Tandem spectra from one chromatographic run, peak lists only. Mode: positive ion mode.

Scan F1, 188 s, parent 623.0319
(269.9249; 3.7)
(289.9303; 4.3)
(331.9447; 8.0)
(351.9510; 7.2)
(353.9481; 4.2)
(393.9617; 15.1)
(413.9696; 9.7)
(415.9665; 11.7)
(455.9832; 14.2)
(457.9772; 5.2)
(475.9890; 15.2)
(477.9863; 29.5)
(540.0037; 80.8)
(541.0065; 10.5)
(558.0152; 23.2)
(623.0319; 100.0)

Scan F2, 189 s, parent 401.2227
(95.0533; 0.6)
(97.0320; 0.6)
(106.0449; 0.7)
(121.0714; 0.6)
(133.0727; 1.0)
(133.9438; 0.8)
(135.0930; 0.6)
(137.9939; 0.9)
(147.0899; 0.8)
(157.0775; 0.6)
(171.0965; 0.6)
(175.0493; 0.7)
(185.1111; 0.6)
(197.1120; 0.6)
(225.1433; 0.8)
(245.1006; 0.6)
(303.1435; 1.6)
(339.1501; 1.4)
(339.1832; 3.2)
(341.1996; 7.8)
(342.2008; 2.1)
(343.1378; 0.6)
(343.2153; 1.1)
(357.2017; 0.6)
(359.1765; 1.0)
(371.1737; 1.3)
(399.2060; 11.7)
(401.2219; 100.0)

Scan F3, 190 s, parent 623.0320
(289.9307; 6.8)
(331.9429; 9.4)
(351.9523; 5.1)
(393.9630; 19.3)
(413.9694; 13.8)
(415.9670; 10.7)
(455.9839; 16.2)
(475.9905; 18.0)
(477.9857; 26.9)
(478.9795; 4.1)
(540.0048; 81.9)
(541.0062; 9.4)
(558.0159; 27.0)
(623.0328; 100.0)

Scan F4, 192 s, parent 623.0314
(289.9311; 6.0)
(331.9431; 8.0)
(351.9509; 5.0)
(393.9619; 16.5)
(413.9707; 10.9)
(415.9657; 8.4)
(455.9825; 16.1)
(457.9782; 5.7)
(475.9878; 16.9)
(477.9858; 28.7)
(540.0036; 82.0)
(541.0049; 9.2)
(558.0156; 26.9)
(559.0222; 3.9)
(623.0318; 100.0)

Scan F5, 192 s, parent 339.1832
(81.0351; 2.7)
(93.0377; 2.7)
(95.0164; 2.0)
(105.0406; 2.2)
(107.0544; 3.9)
(119.9826; 16.0)
(121.0706; 3.4)
(133.0740; 8.5)
(135.0911; 2.0)
(137.9951; 100.0)
(147.0887; 2.9)
(157.0762; 2.8)
(161.1097; 5.6)
(171.0956; 2.1)
(175.1290; 2.5)
(194.9337; 2.2)
(217.1725; 2.3)
(339.1837; 23.7)

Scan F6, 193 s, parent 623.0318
(289.9300; 4.4)
(331.9416; 9.2)
(351.9518; 6.3)
(393.9622; 16.7)
(413.9690; 9.0)
(415.9666; 11.4)
(455.9802; 14.8)
(475.9882; 16.0)
(477.9854; 28.1)
(540.0036; 82.4)
(541.0064; 9.7)
(558.0147; 27.6)
(623.0319; 100.0)

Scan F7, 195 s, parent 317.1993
(91.0213; 46.8)
(93.0365; 70.8)
(105.0383; 82.5)
(107.0543; 81.2)
(119.0566; 93.2)
(121.0722; 50.9)
(131.0577; 68.8)
(133.0740; 100.0)
(135.0891; 39.4)
(143.0597; 65.1)
(145.0757; 94.0)
(147.0551; 42.7)
(147.0909; 67.6)
(155.0613; 43.1)
(157.0771; 68.2)
(159.0562; 38.3)
(159.0923; 79.4)
(161.0733; 45.8)
(169.0785; 44.8)
(171.0946; 62.4)
(173.1105; 58.1)
(175.0890; 41.5)
(183.0948; 61.6)
(185.1121; 37.3)
(197.1134; 41.0)
(201.1074; 39.8)
(211.1298; 50.9)
(215.1257; 49.1)

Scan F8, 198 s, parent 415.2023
(96.0488; 6.2)
(119.0559; 5.7)
(157.0774; 8.6)
(163.0502; 5.1)
(173.1108; 6.1)
(199.0944; 7.8)
(275.1057; 5.6)
(297.1310; 42.8)
(298.1371; 13.5)
(315.1441; 8.0)
(325.1304; 5.3)
(337.1692; 8.5)
(339.1909; 5.3)
(353.1637; 49.9)
(354.1634; 15.4)
(355.1794; 80.3)
(356.1841; 14.2)
(357.1594; 73.2)
(357.1917; 56.3)
(358.1576; 8.4)
(358.1955; 7.3)
(361.1594; 5.7)
(371.1775; 26.3)
(372.1745; 12.0)
(383.1726; 9.6)
(397.1987; 9.8)
(413.1871; 59.0)
(415.2034; 100.0)

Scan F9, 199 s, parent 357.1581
(105.0408; 2.4)
(107.0545; 2.3)
(143.0591; 2.8)
(145.0751; 3.4)
(157.0775; 3.7)
(159.0928; 2.8)
(169.0764; 3.2)
(171.0938; 4.0)
(181.0794; 3.4)
(183.0951; 3.2)
(195.0957; 3.2)
(197.1118; 4.3)
(199.0916; 2.4)
(221.1143; 2.2)
(257.1377; 5.2)
(297.1334; 100.0)
(298.1359; 12.3)
(299.1410; 2.8)
(315.1428; 3.0)
(355.1780; 11.5)
(357.1584; 79.9)

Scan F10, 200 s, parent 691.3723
(297.1338; 20.9)
(298.1375; 3.5)
(355.1789; 6.1)
(356.1826; 2.0)
(357.1579; 100.0)
(358.1615; 22.9)
(359.1642; 2.9)

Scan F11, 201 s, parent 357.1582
(105.0391; 2.7)
(119.0562; 2.7)
(131.0577; 2.4)
(145.0764; 2.4)
(155.0621; 2.1)
(157.0755; 3.2)
(169.0789; 3.3)
(195.0969; 2.3)
(197.1107; 3.4)
(199.0915; 2.4)
(257.1399; 4.0)
(297.1333; 100.0)
(298.1367; 14.2)
(299.1393; 2.2)
(315.1444; 2.6)
(355.1784; 19.1)
(357.1576; 75.3)

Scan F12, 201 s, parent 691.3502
(297.1337; 22.6)
(298.1377; 4.7)
(355.1789; 13.1)
(356.1827; 3.8)
(357.1581; 100.0)
(358.1613; 22.5)
(358.1962; 6.9)
(359.1660; 3.0)
(359.2047; 2.1)

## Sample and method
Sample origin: Sarcophyton glaucum
Instrument: maXis
Latitude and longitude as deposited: 7.54 N, 134.47 E
Method: C18 reverse phase, ESI positive, maXis
Extract: dichloromethane-methanol (1:1)
Material: soft coral tissue, dried
Genotype: clade F
Data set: Sarcophyton coral samples from Palau
MassIVE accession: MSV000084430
